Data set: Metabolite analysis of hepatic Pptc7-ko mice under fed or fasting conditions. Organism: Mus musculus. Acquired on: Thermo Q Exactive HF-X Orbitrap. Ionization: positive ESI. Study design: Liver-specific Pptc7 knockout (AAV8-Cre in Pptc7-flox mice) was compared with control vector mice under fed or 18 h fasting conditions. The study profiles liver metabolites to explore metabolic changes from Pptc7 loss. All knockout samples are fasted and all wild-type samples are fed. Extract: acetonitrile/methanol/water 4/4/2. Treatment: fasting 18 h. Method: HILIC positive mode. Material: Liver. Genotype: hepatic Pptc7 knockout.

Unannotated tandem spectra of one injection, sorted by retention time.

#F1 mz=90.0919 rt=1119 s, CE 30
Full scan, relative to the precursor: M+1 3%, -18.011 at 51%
|m/z|Rel. Int.|
|---:|---:|
|55.0550|1|
|57.0581|2|
|70.0658|8|
|72.0815|100|
|90.0919|48|

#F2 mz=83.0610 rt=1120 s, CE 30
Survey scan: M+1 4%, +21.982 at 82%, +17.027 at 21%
|m/z|Rel. Int.|
|---:|---:|
|55.0549|1|
|56.0502|5|
|83.0610|100|

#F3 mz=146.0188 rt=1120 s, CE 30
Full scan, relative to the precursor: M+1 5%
|m/z|Rel. Int.|
|---:|---:|
|57.0342|100|
|87.0447|38|

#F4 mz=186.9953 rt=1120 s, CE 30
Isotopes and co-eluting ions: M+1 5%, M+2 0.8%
|m/z|Rel. Int.|
|---:|---:|
|104.9928|100|
|170.0809|1|

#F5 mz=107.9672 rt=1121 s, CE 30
|m/z|Rel. Int.|
|---:|---:|
|63.9151|25|
|80.0501|48|
|81.0454|100|
|91.0549|23|

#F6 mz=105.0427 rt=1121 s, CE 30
|m/z|Rel. Int.|
|---:|---:|
|60.0813|100|
|61.0847|80|
|74.0450|84|

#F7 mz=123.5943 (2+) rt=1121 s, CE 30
|m/z|Rel. Int.|
|---:|---:|
|58.0659|13|
|59.0737|11|
|67.0549|16|
|78.0632|100|
|78.5648|9|
|80.0501|8|
|81.0534|11|
|83.0610|11|
|92.0787|18|
|95.0496|6|
|96.0449|5|
|97.0526|11|
|99.0920|6|
|100.0762|4|
|117.1025|61|
|123.5944|11|
|143.1177|7|
|155.1179|22|
|183.1493|69|
|184.1528|6|
|229.1547|75|
|230.1583|7|

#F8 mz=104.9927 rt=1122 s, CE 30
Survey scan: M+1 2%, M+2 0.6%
|m/z|Rel. Int.|
|---:|---:|
|61.0848|100|
|61.8973|78|
|65.9180|74|
|77.9803|76|
|79.0548|91|
|94.0667|71|
|100.1273|68|
|101.8788|69|
|103.0546|89|
|104.9928|88|

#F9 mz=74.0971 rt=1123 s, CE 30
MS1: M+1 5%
|m/z|Rel. Int.|
|---:|---:|
|56.0502|11|
|57.0342|6|
|57.0455|1|
|74.0971|100|

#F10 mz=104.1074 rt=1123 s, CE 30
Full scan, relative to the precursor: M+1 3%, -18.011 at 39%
|m/z|Rel. Int.|
|---:|---:|
|58.0658|11|
|59.0738|1|
|60.0815|25|
|86.0970|1|
|104.1074|100|

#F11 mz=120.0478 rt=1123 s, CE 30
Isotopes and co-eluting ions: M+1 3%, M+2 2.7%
|m/z|Rel. Int.|
|---:|---:|
|78.0012|2|
|78.9853|1|
|96.0117|29|
|96.9957|5|
|100.0218|2|
|102.0374|4|
|120.0479|100|

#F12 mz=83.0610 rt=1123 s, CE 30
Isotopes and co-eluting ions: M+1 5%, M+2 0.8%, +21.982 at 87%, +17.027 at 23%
|m/z|Rel. Int.|
|---:|---:|
|56.0502|4|
|83.0610|100|

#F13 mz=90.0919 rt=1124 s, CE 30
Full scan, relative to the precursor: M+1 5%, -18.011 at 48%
|m/z|Rel. Int.|
|---:|---:|
|55.0549|1|
|57.0580|2|
|70.0658|7|
|72.0814|100|
|90.0919|47|

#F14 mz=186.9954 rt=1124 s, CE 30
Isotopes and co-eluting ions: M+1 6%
|m/z|Rel. Int.|
|---:|---:|
|104.9928|100|

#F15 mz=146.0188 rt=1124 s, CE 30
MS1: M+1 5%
|m/z|Rel. Int.|
|---:|---:|
|57.0343|100|
|87.0445|44|
|105.0282|35|
|120.9545|45|
|121.1256|55|
|128.0704|38|

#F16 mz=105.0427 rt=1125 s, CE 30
|m/z|Rel. Int.|
|---:|---:|
|60.0816|100|
|61.0849|67|
|67.0954|47|
|79.0548|71|

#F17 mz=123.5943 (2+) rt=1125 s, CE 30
|m/z|Rel. Int.|
|---:|---:|
|58.0659|9|
|59.0737|9|
|67.0549|17|
|78.0632|100|
|80.0501|15|
|81.0535|16|
|83.0610|19|
|92.0788|14|
|95.0497|9|
|96.0448|7|
|97.0484|5|
|97.0527|11|
|99.0923|7|
|107.0608|5|
|117.1025|56|
|119.0192|5|
|123.5943|8|
|143.1180|10|
|155.1180|25|
|183.1493|74|
|229.1547|77|
|230.1582|12|

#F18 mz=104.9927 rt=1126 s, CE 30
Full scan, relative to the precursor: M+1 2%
|m/z|Rel. Int.|
|---:|---:|
|60.0814|100|

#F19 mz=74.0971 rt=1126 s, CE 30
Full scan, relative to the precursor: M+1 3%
|m/z|Rel. Int.|
|---:|---:|
|56.0502|12|
|57.0342|6|
|57.0455|2|
|70.0659|1|
|74.0971|100|

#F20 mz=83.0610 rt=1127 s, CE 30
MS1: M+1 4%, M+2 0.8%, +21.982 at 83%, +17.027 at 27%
|m/z|Rel. Int.|
|---:|---:|
|55.0550|1|
|56.0502|4|
|83.0610|100|

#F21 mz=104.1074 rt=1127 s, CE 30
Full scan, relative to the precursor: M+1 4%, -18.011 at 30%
|m/z|Rel. Int.|
|---:|---:|
|58.0659|11|
|59.0736|1|
|60.0815|25|
|104.1075|100|

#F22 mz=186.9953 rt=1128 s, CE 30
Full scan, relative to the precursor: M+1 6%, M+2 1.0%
|m/z|Rel. Int.|
|---:|---:|
|104.9928|100|

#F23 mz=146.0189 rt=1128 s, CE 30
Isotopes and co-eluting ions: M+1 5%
|m/z|Rel. Int.|
|---:|---:|
|57.0342|100|
|86.9645|45|
|87.0445|56|
|98.0603|81|
|122.9859|49|
|128.0708|78|

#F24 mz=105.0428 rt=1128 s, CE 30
|m/z|Rel. Int.|
|---:|---:|
|61.0848|100|
|84.0170|57|
|86.8749|52|

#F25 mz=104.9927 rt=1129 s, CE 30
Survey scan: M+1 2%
|m/z|Rel. Int.|
|---:|---:|
|60.0817|33|
|61.0849|100|
|74.0099|30|

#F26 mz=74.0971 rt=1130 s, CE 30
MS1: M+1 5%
|m/z|Rel. Int.|
|---:|---:|
|56.0502|11|
|57.0342|6|
|57.0454|2|
|74.0971|100|

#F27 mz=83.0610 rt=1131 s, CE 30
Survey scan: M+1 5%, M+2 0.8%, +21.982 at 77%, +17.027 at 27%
|m/z|Rel. Int.|
|---:|---:|
|55.0550|1|
|56.0502|5|
|83.0610|100|

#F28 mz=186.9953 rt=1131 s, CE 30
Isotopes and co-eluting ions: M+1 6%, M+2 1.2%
|m/z|Rel. Int.|
|---:|---:|
|104.9928|100|

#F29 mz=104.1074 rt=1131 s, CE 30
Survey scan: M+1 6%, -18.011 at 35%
|m/z|Rel. Int.|
|---:|---:|
|58.0659|11|
|59.0736|1|
|60.0815|28|
|87.0445|1|
|104.1075|100|

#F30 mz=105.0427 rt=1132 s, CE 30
|m/z|Rel. Int.|
|---:|---:|
|60.0815|100|
|84.0809|78|
|103.0547|84|

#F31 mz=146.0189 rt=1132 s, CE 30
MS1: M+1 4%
|m/z|Rel. Int.|
|---:|---:|
|57.0342|100|
|87.0447|52|
|88.9924|33|
|128.0706|59|

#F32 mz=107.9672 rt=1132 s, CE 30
|m/z|Rel. Int.|
|---:|---:|
|80.0501|54|
|81.0452|100|

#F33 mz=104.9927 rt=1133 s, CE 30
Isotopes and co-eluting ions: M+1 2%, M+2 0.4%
|m/z|Rel. Int.|
|---:|---:|
|54.9870|65|
|60.9772|69|
|61.0848|100|

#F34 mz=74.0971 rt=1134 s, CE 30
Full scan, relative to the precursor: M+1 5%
|m/z|Rel. Int.|
|---:|---:|
|56.0502|11|
|57.0343|6|
|57.0455|2|
|74.0972|100|

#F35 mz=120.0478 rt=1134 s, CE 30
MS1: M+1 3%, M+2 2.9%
|m/z|Rel. Int.|
|---:|---:|
|78.0011|2|
|78.9852|1|
|96.0117|27|
|96.9956|5|
|100.0218|2|
|102.0374|4|
|120.0479|100|

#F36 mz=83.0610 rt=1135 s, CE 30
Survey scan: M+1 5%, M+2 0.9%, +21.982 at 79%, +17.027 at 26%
|m/z|Rel. Int.|
|---:|---:|
|55.0550|1|
|56.0502|6|
|83.0610|100|

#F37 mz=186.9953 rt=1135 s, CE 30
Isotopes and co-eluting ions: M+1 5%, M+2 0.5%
|m/z|Rel. Int.|
|---:|---:|
|104.9928|100|

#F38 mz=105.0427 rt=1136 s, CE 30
|m/z|Rel. Int.|
|---:|---:|
|60.0817|69|
|61.0849|85|
|79.0549|100|
|103.0547|48|

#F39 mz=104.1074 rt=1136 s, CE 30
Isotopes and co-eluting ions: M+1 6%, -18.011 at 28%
|m/z|Rel. Int.|
|---:|---:|
|58.0659|13|
|59.0737|1|
|60.0815|29|
|104.1075|100|

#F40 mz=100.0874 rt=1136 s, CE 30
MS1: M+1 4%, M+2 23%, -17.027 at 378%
|m/z|Rel. Int.|
|---:|---:|
|55.0299|1|
|55.0550|6|
|56.0502|13|
|57.0455|4|
|58.0659|1|
|70.0659|2|
|72.0451|1|
|72.0814|3|
|82.0656|1|
|83.0610|100|
|83.0862|6|
|100.0874|56|

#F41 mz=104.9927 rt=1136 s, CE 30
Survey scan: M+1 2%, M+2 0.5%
|m/z|Rel. Int.|
|---:|---:|
|61.0849|100|
|76.0761|55|
|77.8965|60|
|79.0619|69|
|103.0548|56|

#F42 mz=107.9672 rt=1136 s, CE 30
|m/z|Rel. Int.|
|---:|---:|
|71.0557|34|
|80.0501|100|
|81.0453|93|

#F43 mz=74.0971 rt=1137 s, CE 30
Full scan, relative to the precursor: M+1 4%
|m/z|Rel. Int.|
|---:|---:|
|56.0502|11|
|57.0342|5|
|57.0454|2|
|74.0971|100|

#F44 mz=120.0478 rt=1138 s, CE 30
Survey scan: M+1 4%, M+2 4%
|m/z|Rel. Int.|
|---:|---:|
|78.0012|2|
|78.9851|1|
|96.0117|28|
|96.9956|4|
|100.0218|1|
|102.0374|3|
|118.0320|1|
|120.0479|100|

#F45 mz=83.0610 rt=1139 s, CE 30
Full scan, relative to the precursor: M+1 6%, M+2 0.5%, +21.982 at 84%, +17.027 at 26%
|m/z|Rel. Int.|
|---:|---:|
|56.0502|5|
|83.0610|100|

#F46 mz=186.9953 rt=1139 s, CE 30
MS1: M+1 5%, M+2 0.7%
|m/z|Rel. Int.|
|---:|---:|
|104.9928|100|

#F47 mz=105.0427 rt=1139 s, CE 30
|m/z|Rel. Int.|
|---:|---:|
|60.0814|100|
|61.0849|88|
|67.9958|59|
|72.8863|60|
|75.9813|62|
|79.0546|72|
|82.9890|64|

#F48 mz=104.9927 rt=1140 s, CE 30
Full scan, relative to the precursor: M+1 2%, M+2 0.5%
|m/z|Rel. Int.|
|---:|---:|
|61.0848|100|
|79.5173|51|

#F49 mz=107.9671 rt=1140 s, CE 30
|m/z|Rel. Int.|
|---:|---:|
|80.0500|33|
|81.0453|100|
|82.8760|24|

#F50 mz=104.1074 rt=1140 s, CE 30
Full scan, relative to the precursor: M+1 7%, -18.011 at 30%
|m/z|Rel. Int.|
|---:|---:|
|58.0659|11|
|59.0737|1|
|60.0815|27|
|86.0970|1|
|87.0446|1|
|104.1075|100|

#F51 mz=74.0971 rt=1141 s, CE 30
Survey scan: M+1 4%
|m/z|Rel. Int.|
|---:|---:|
|56.0502|11|
|57.0342|6|
|57.0455|2|
|74.0971|100|

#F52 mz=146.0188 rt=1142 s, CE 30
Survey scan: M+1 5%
|m/z|Rel. Int.|
|---:|---:|
|56.0503|34|
|57.0342|100|
|86.0608|37|
|87.0447|86|
|112.0811|28|
|128.0709|44|

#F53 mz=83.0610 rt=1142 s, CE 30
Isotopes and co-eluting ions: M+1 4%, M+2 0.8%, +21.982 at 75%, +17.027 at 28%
|m/z|Rel. Int.|
|---:|---:|
|55.0549|1|
|56.0502|4|
|83.0610|100|

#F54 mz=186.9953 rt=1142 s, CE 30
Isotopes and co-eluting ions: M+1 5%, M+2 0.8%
|m/z|Rel. Int.|
|---:|---:|
|104.9928|100|

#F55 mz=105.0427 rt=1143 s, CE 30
|m/z|Rel. Int.|
|---:|---:|
|60.0815|86|
|61.0848|85|
|63.0168|54|
|72.9773|58|
|79.0549|80|
|99.8680|62|
|103.0546|100|

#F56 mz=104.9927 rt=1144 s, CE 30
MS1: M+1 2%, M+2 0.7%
|m/z|Rel. Int.|
|---:|---:|
|61.0848|100|
|70.9901|47|
|79.0548|41|

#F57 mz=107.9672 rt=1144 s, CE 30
|m/z|Rel. Int.|
|---:|---:|
|80.0501|23|
|81.0453|100|

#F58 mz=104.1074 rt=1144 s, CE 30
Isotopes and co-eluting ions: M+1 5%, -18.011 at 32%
|m/z|Rel. Int.|
|---:|---:|
|58.0658|13|
|59.0737|1|
|60.0815|25|
|104.1075|100|

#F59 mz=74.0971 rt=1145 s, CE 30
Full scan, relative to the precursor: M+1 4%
|m/z|Rel. Int.|
|---:|---:|
|56.0502|10|
|57.0342|5|
|57.0454|2|
|74.0971|100|

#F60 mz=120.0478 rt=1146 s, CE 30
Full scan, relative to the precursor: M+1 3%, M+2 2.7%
|m/z|Rel. Int.|
|---:|---:|
|78.0011|2|
|78.9851|1|
|96.0117|29|
|96.9957|5|
|100.0218|1|
|102.0374|3|
|120.0479|100|

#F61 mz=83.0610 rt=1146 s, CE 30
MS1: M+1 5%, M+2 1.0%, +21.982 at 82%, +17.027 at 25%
|m/z|Rel. Int.|
|---:|---:|
|55.0550|1|
|56.0502|4|
|83.0610|100|

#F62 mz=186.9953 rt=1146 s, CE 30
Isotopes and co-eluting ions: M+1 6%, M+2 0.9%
|m/z|Rel. Int.|
|---:|---:|
|104.9928|100|

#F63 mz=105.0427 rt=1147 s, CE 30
|m/z|Rel. Int.|
|---:|---:|
|59.0864|49|
|60.0814|89|
|61.0848|100|
|85.8940|56|
|103.0546|52|
